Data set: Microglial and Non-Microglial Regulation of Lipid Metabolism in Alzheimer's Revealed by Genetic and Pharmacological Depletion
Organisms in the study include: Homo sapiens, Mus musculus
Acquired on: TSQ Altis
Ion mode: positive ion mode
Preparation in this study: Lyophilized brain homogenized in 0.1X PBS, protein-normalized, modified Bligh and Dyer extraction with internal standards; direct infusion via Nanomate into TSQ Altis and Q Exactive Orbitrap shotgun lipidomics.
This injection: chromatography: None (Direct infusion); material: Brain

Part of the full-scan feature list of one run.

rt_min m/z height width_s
0.03 892.9 2.3e5 4
0.04 920.0 2.6e5 2
0.05 609.7 1.9e5 4
0.06 911.8 2.2e5 4
0.06 976.1 2.1e5 3
0.06 800.9 1.8e5 4
0.07 967.7 1.9e5 5
0.08 638.2 2.3e5 6
0.08 925.9 1.8e5 4
0.10 868.9 2.2e5 7
0.11 961.2 1.7e5 4
0.12 973.5 2.6e5 11
0.12 869.3 2.2e5 4
0.13 667.8 2.5e5 11
0.13 983.1 2.5e5 5
0.13 887.2 2.1e5 3
0.13 896.9 1.9e5 10
0.14 542.4 2.6e5 7
0.14 728.8 2.5e5 5
0.14 954.6 2.5e5 11
0.14 536.5 2.4e5 9
0.14 902.1 2.3e5 3
0.14 995.0 2.0e5 5
0.15 917.4 2.6e5 9
0.15 904.0 2.4e5 14
0.15 980.9 2.4e5 6
0.15 968.6 2.3e5 9
0.15 858.0 2.1e5 9
0.16 966.0 2.1e5 12
0.16 925.0 1.8e5 4
0.17 884.9 2.6e5 9
0.18 968.2 2.6e5 10
0.18 981.6 2.2e5 12
0.18 891.1 2.4e5 7
0.18 997.5 2.3e5 9
0.18 989.3 2.3e5 5
0.18 934.8 2.2e5 5
0.19 926.6 2.5e5 14
0.20 653.0 2.2e5 5
0.20 908.2 2.0e5 8
0.20 965.0 2.0e5 9
0.20 967.5 2.0e5 6
0.20 909.8 1.6e5 9
0.21 773.8 2.5e5 4
0.21 654.8 2.5e5 10
0.21 949.2 2.4e5 6
0.21 656.8 2.3e5 5
0.22 965.8 2.4e5 3
0.22 543.5 2.3e5 5
0.22 683.9 2.3e5 5
0.22 867.6 2.3e5 6
0.22 924.2 2.3e5 7
0.22 969.8 2.0e5 4
0.23 988.9 2.6e5 5
0.23 900.7 2.5e5 5
0.23 960.8 2.5e5 4
0.23 996.7 2.5e5 9
0.23 610.4 2.3e5 10
0.23 939.0 2.2e5 3
0.23 604.9 2.5e5 4
0.23 609.8 2.3e5 10
0.23 994.7 1.8e5 6
0.24 535.7 2.5e5 2
0.24 910.7 2.0e5 3
0.24 899.7 1.9e5 6
0.24 873.1 1.4e5 4
0.25 563.0 2.2e5 4
0.25 704.6 2.1e5 3
0.25 604.0 2.1e5 4
0.25 913.9 1.5e5 5
0.26 585.5 2.3e5 4
0.27 624.4 1.4e5 6
0.27 952.1 1.4e5 4
0.28 888.1 1.3e5 5
0.28 553.7 2.4e5 3
0.28 821.8 2.2e5 2
0.28 563.7 1.5e5 5
0.29 510.8 2.5e5 3
0.29 720.8 1.1e5 4
0.30 785.9 1.6e5 4
0.30 907.3 1.6e5 4
0.30 857.0 1.2e5 3
0.30 626.0 1.2e5 7
0.30 912.4 1.2e5 4
0.30 975.0 1.1e5 5
0.31 561.7 1.9e5 5
0.31 941.7 1.8e5 4
0.31 859.3 1.5e5 6
0.31 846.0 1.2e5 4
0.31 898.0 8.7e4 5
0.32 544.4 2.2e5 3
0.32 587.8 1.3e5 5
0.32 665.6 1.1e5 4
0.32 909.6 9.3e4 3
0.33 691.1 2.2e5 4
0.33 516.8 1.7e5 3
0.33 517.9 1.5e5 3
0.33 911.3 1.3e5 6
0.33 969.8 1.3e5 4
0.33 610.5 1.2e5 3
0.33 976.0 7.1e4 5
0.33 541.6 6.0e4 4
0.33 987.4 2.2e5 4
0.33 686.1 1.4e5 4
0.33 623.0 1.4e5 6
0.33 992.3 1.4e5 2
0.33 984.8 1.3e5 5
0.33 577.6 1.3e5 6
0.33 890.1 1.2e5 4
0.33 660.0 1.2e5 4
0.33 901.2 1.2e5 4
0.34 593.0 1.8e5 4
0.34 684.9 1.4e5 3
0.34 619.5 1.4e5 3
0.34 609.9 1.1e5 4
0.34 578.8 1.0e5 4
0.34 997.2 8.6e4 4
0.34 713.8 8.2e4 5
0.34 726.0 8.1e4 4
0.35 876.3 1.1e5 3
0.35 926.2 7.5e4 3
0.36 595.8 9.4e4 4
0.37 928.2 6.6e4 2
0.37 922.9 5.1e4 3
0.38 509.9 1.7e5 2
0.38 664.1 7.6e4 4
0.38 714.7 6.8e4 3
0.38 700.8 6.5e4 2
0.38 608.8 6.5e4 5
0.38 667.7 5.2e4 4
0.79 952.2 2.5e5 9
0.80 943.1 2.4e5 4
0.81 986.2 2.2e5 7
0.82 908.1 2.6e5 5
0.82 919.8 2.4e5 3
0.82 954.7 2.4e5 3
0.82 858.9 2.1e5 5
0.83 873.1 2.2e5 5
0.83 977.8 2.0e5 4
0.84 979.9 2.2e5 5
0.90 967.7 2.1e5 7
0.90 926.1 2.6e5 253
0.91 865.8 2.0e5 5
0.92 949.4 2.2e5 7
0.92 920.0 2.1e5 5
0.94 927.2 2.6e5 256
0.95 985.0 2.2e5 3
0.97 893.1 2.4e5 3
0.97 976.1 2.3e5 247
0.97 983.2 2.2e5 6
0.98 897.8 2.6e5 5
0.98 889.7 2.3e5 252
0.98 922.9 2.2e5 248
0.99 979.8 2.4e5 248
0.99 982.0 2.2e5 4
0.99 971.8 2.0e5 256
0.99 995.0 2.0e5 244
1.00 877.0 2.5e5 250
1.00 965.8 2.4e5 244
1.00 859.8 2.2e5 244
1.00 611.7 2.0e5 253
1.00 940.3 2.6e5 249
1.00 998.3 2.6e5 279
5.02 880.0 2.5e5 256
5.02 698.7 2.4e5 246
5.04 986.9 2.5e5 256
5.07 856.8 2.4e5 6
5.07 935.1 2.3e5 245
5.07 879.1 2.3e5 250
5.08 667.8 2.2e5 7
5.08 961.1 2.0e5 8
5.10 990.0 2.6e5 6
5.10 718.0 2.6e5 13
5.10 953.9 2.1e5 8
5.10 907.2 1.7e5 249
5.11 925.8 2.5e5 41
5.11 984.2 2.4e5 11
5.11 955.2 2.3e5 266
5.11 616.0 2.1e5 6
5.14 933.0 2.7e5 261
5.14 675.0 2.5e5 7
5.14 719.3 2.3e5 6
5.14 928.2 2.2e5 8
5.14 982.1 2.2e5 9
5.14 632.0 1.9e5 6
5.15 623.6 2.7e5 16
5.15 638.0 2.4e5 13
5.15 886.2 2.3e5 8
5.15 673.9 2.3e5 12
5.15 625.6 2.3e5 11
5.16 950.1 2.4e5 258
5.16 666.0 2.3e5 12
5.16 900.0 2.0e5 7
5.16 916.9 1.8e5 7
5.18 643.1 2.6e5 7
5.18 666.8 2.3e5 9
5.18 935.9 2.2e5 10
5.18 609.6 2.1e5 6
5.18 887.7 2.1e5 13
5.19 720.6 2.6e5 14
5.19 964.6 2.4e5 44
5.19 906.1 2.2e5 6
5.19 979.0 2.0e5 11
5.19 909.8 1.9e5 6
5.19 905.0 1.8e5 4
5.20 986.5 2.6e5 282
5.20 967.7 2.5e5 271
5.20 869.2 2.3e5 6
5.20 973.5 1.9e5 9
5.22 906.8 2.5e5 10
5.22 605.6 2.1e5 10
5.23 634.9 2.2e5 9
5.24 980.3 2.6e5 14
5.24 654.0 2.1e5 10
5.26 678.2 2.3e5 7
5.27 628.9 2.2e5 7
5.27 960.0 2.0e5 17
5.28 655.5 2.5e5 7
5.28 615.9 2.4e5 10
5.30 973.7 2.5e5 8
5.30 928.3 2.4e5 7
5.30 941.1 2.3e5 12
5.30 991.9 2.0e5 23
5.31 958.1 2.6e5 22
5.31 884.2 2.5e5 6
5.31 956.1 2.4e5 14
5.31 885.8 1.9e5 6
5.32 604.2 2.4e5 20
5.32 875.7 2.4e5 8
5.32 672.8 2.3e5 6
5.34 901.9 2.6e5 7
5.34 622.0 2.6e5 25
5.34 655.1 2.4e5 15
5.34 927.2 2.2e5 8
5.35 987.9 2.7e5 14
5.35 663.9 2.5e5 10
5.35 994.1 2.4e5 20
5.35 973.3 2.4e5 20
5.36 612.8 2.1e5 6
5.38 888.8 2.4e5 10
5.38 976.9 2.2e5 26
5.39 881.2 2.7e5 13
5.39 858.2 2.5e5 11
5.39 964.9 2.5e5 7
5.39 707.9 1.8e5 8
5.40 914.9 2.7e5 9
5.40 919.0 2.6e5 278
5.40 608.3 2.5e5 24
5.40 997.9 1.8e5 6
5.42 873.9 2.5e5 14
5.43 634.9 2.7e5 10
5.43 993.4 2.5e5 274
5.43 967.0 2.3e5 20
5.44 626.8 2.6e5 10
5.44 983.1 2.3e5 17
5.46 896.8 2.6e5 7
5.46 870.9 2.3e5 8
5.47 892.2 2.6e5 7
5.47 996.0 2.3e5 17
5.48 668.1 2.7e5 11
5.48 618.0 2.6e5 8
5.48 660.0 2.6e5 15
5.48 935.6 2.4e5 19
5.48 843.9 2.3e5 10
5.48 846.8 2.3e5 9
5.50 604.1 2.6e5 18
5.50 963.6 2.6e5 7
5.50 981.9 2.5e5 11
5.50 974.7 2.5e5 14
5.50 872.1 2.2e5 10
5.51 934.0 2.6e5 24
5.51 894.1 2.5e5 6
5.51 614.8 2.5e5 10
5.51 942.1 2.4e5 15
5.51 900.3 2.3e5 12
5.51 995.1 1.9e5 13
5.54 985.5 2.6e5 43
5.54 745.9 2.2e5 15
5.55 974.3 2.6e5 20
5.55 866.9 2.5e5 13
5.55 958.7 2.4e5 34
5.55 825.8 2.3e5 8
5.56 905.1 2.6e5 6
5.56 897.9 2.6e5 10
5.56 656.1 1.7e5 9
5.58 880.0 2.6e5 6
5.58 918.1 2.6e5 13
5.58 726.9 2.4e5 22
5.59 884.1 2.4e5 7
5.59 920.0 1.8e5 17
5.60 602.0 2.6e5 6
5.60 989.7 2.6e5 33
5.60 715.6 2.4e5 26
5.60 628.0 2.4e5 8
5.62 877.0 2.6e5 14
5.62 720.7 2.5e5 18
5.62 992.0 1.6e5 4
5.63 689.8 2.6e5 19
5.63 886.0 2.0e5 10
5.63 924.9 1.7e5 10
5.64 908.4 2.6e5 24
5.64 910.9 2.4e5 8
5.64 665.8 2.3e5 8
5.64 956.3 2.2e5 18
5.64 614.1 1.8e5 11
5.66 935.3 2.6e5 10
5.66 963.3 2.4e5 9
5.66 911.9 2.3e5 24
5.66 927.2 2.2e5 5
5.66 667.7 2.2e5 8
5.66 625.9 2.1e5 10
5.67 704.8 2.5e5 8
5.67 918.9 2.3e5 5
5.67 953.0 1.9e5 5
5.67 998.1 1.5e5 4
5.70 899.8 2.5e5 6
5.70 926.2 2.1e5 23
5.71 961.0 2.4e5 7
5.71 934.8 1.9e5 8
5.72 980.9 2.4e5 7
5.72 709.1 2.3e5 6
5.72 643.0 2.0e5 5
5.74 663.0 2.5e5 6
5.75 878.0 2.6e5 6
5.75 965.3 2.2e5 7
5.75 969.3 2.1e5 8
5.76 966.9 2.6e5 6
5.76 716.0 2.6e5 26
5.76 984.3 2.4e5 28
5.76 642.2 2.4e5 7
5.76 992.2 2.4e5 10
5.76 975.7 2.3e5 17
5.76 991.0 2.2e5 22
5.78 894.2 2.7e5 22
5.78 718.5 2.6e5 42
5.78 958.3 2.5e5 8
5.78 910.9 2.2e5 7
5.79 659.9 1.9e5 10
5.80 918.1 2.4e5 14
5.80 649.7 2.3e5 11
5.80 888.0 2.2e5 8
5.82 629.0 2.6e5 6
5.82 928.4 2.5e5 10
5.82 883.0 2.5e5 3
5.82 963.4 2.3e5 22
5.82 714.9 2.3e5 18
5.82 929.0 2.2e5 6
5.82 926.3 2.1e5 8
5.82 971.2 2.0e5 4
5.83 628.2 2.6e5 9
5.83 983.7 2.4e5 16
5.83 715.2 2.2e5 6
5.83 979.4 2.1e5 12
5.83 886.0 1.9e5 7
5.83 957.9 1.8e5 9
5.85 966.0 1.9e5 22
5.86 619.8 2.7e5 12
5.86 713.8 2.5e5 12
5.86 963.8 2.5e5 4
5.86 831.9 2.3e5 10
5.86 991.9 1.9e5 10
5.87 984.7 2.4e5 31
5.87 674.0 2.2e5 5
5.87 972.0 1.9e5 14
5.89 610.4 2.3e5 10
5.90 648.1 2.6e5 23
5.91 969.2 2.5e5 42
5.91 956.1 2.2e5 6
5.91 920.0 2.1e5 6
5.93 720.0 2.7e5 19
5.93 953.0 2.2e5 9
5.93 995.2 2.2e5 28
5.94 678.7 2.4e5 12
5.94 984.4 2.3e5 6
5.94 964.3 2.3e5 15
5.95 893.3 2.6e5 10
5.95 628.7 2.6e5 10
5.95 969.7 2.5e5 17
5.97 627.5 2.4e5 10
5.98 974.7 2.6e5 25
5.99 917.5 2.7e5 38
5.99 720.4 2.6e5 62
5.99 941.8 2.0e5 6
6.01 973.3 2.5e5 22
6.02 635.8 2.7e5 6
6.02 987.9 1.4e5 8
6.03 967.7 2.6e5 7
6.03 631.9 2.5e5 6
6.03 971.2 2.3e5 7
6.05 619.9 2.5e5 11
6.05 611.8 2.4e5 10
6.05 924.1 2.4e5 24
6.05 618.0 2.0e5 6
6.06 628.0 2.6e5 24
6.06 984.8 2.4e5 9
6.06 950.9 1.9e5 8
6.07 890.2 2.5e5 7
6.07 981.0 2.3e5 10
6.07 880.0 1.8e5 8
6.09 950.5 2.6e5 329
